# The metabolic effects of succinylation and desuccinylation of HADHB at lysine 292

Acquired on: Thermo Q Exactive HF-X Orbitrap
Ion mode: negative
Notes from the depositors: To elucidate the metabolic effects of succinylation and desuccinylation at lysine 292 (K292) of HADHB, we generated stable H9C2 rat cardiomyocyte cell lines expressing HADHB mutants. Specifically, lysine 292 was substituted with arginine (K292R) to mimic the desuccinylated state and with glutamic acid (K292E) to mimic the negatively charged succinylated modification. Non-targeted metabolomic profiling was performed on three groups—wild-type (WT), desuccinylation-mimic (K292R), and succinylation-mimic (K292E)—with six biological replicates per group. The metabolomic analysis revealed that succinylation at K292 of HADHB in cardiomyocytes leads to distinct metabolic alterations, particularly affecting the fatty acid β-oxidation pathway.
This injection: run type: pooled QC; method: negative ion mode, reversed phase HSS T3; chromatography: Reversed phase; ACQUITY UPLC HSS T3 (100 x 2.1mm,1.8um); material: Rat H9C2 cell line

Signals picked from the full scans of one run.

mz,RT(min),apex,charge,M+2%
227.1049,7.75,7.5e5,-,-
161.0454,7.75,7.3e5,-,-
301.0176,7.75,7.2e5,-,-
149.0461,7.75,7.2e5,-,-
174.0771,7.75,7.2e5,-,-
175.0613,7.75,7.0e5,-,-
223.0737,7.75,6.6e5,-,-
146.0713,7.75,6.5e5,-,-
120.0192,7.75,6.5e5,-,-
142.0403,7.75,6.5e5,-,-
123.0554,7.75,5.8e5,-,-
134.0590,7.75,5.3e5,-,-
170.0464,7.75,5.3e5,-,-
164.0454,7.75,5.1e5,-,-
146.0351,7.75,4.8e5,-,-
95.0240,7.75,4.6e5,-,-
335.1536,7.78,2.3e6,1,12
307.1211,7.78,2.2e6,1,-
387.1618,7.78,2.0e6,1,35
339.3253,7.79,3.9e6,1,-
571.1116,7.79,2.4e6,1,55
581.1016,7.79,4.7e5,-,-
314.0775,7.81,5.6e6,-,-
149.0087,7.81,4.7e6,-,-
297.0470,7.81,4.0e6,1,16
315.0741,7.81,3.2e6,1,-
93.0000,7.81,2.3e6,-,-
166.0395,7.81,1.7e6,1,-
719.1464,7.81,1.7e6,1,67
167.0368,7.81,1.6e6,-,-
225.0617,7.81,1.1e6,-,-
329.2325,7.81,1.1e6,-,-
94.9797,7.81,1.0e6,-,-
790.5482,7.81,7.0e5,1,73
481.3309,7.81,6.8e5,-,-
341.3075,7.82,6.2e5,-,-
340.2870,7.83,1.7e6,-,-
368.3167,7.83,8.1e5,-,-
233.1538,7.83,6.4e5,-,-
242.1764,7.84,3.0e6,1,-
293.2477,7.84,1.9e6,-,-
313.2390,7.84,1.5e6,-,-
183.0040,7.84,1.2e6,-,-
157.1221,7.84,1.1e6,-,-
381.3362,7.84,9.4e5,-,-
141.0162,7.84,5.2e5,-,-
433.0412,7.84,4.8e5,-,-
119.0338,7.88,6.4e6,-,-
133.0507,7.88,3.6e6,-,-
411.1497,7.88,1.4e6,-,-
407.2478,7.89,1.7e6,-,-
295.2278,7.89,1.6e6,-,-
422.2236,7.89,1.3e6,-,-
339.2526,7.89,7.6e5,-,-
172.0617,7.91,5.6e6,-,-
157.0511,7.91,5.6e6,-,-
171.0666,7.91,4.4e6,-,-
92.0242,7.91,3.7e6,-,-
320.2695,7.91,1.6e6,-,-
381.2294,7.91,1.0e6,-,-
279.2687,7.91,8.0e5,-,-
362.2377,7.91,6.6e5,-,-
390.2678,7.92,4.9e6,-,-
343.2508,7.92,4.1e6,-,-
406.2435,7.92,3.4e6,-,-
339.2895,7.92,3.3e6,-,-
323.2578,7.92,2.9e6,1,-
446.3310,7.92,2.8e6,1,-
355.1579,7.92,2.8e6,1,-
509.2889,7.92,2.5e6,1,-
269.2115,7.92,2.4e6,1,-
474.3606,7.92,2.3e6,1,-
309.2430,7.92,2.2e6,-,-
256.3059,7.92,1.3e6,-,-
817.5024,7.92,1.3e6,-,-
344.2434,7.92,1.2e6,-,-
776.5510,7.92,1.2e6,-,-
254.1654,7.92,1.2e6,-,-
356.2632,7.92,1.1e6,-,-
356.2248,7.92,1.0e6,-,-
797.5259,7.92,9.8e5,-,-
759.5175,7.92,9.1e5,1,-
726.5433,7.92,8.0e5,-,-
395.2606,7.92,7.4e5,-,-
448.2742,7.92,7.2e5,-,-
744.5522,7.92,6.9e5,-,-
146.9958,7.92,6.7e5,-,-
362.2828,7.92,6.6e5,-,-
367.2839,7.92,5.3e5,-,-
602.4792,7.92,4.6e5,-,-
489.2795,7.93,4.8e6,1,-
315.2534,7.93,4.0e6,1,-
291.2102,7.93,2.5e6,-,-
337.3116,7.93,2.1e6,-,-
771.5125,7.93,2.0e6,-,-
369.3018,7.93,1.6e6,-,-
766.5432,7.93,1.3e6,1,-
776.5627,7.93,1.1e6,-,-
736.5261,7.93,1.1e6,-,-
472.3450,7.93,1.0e6,-,-
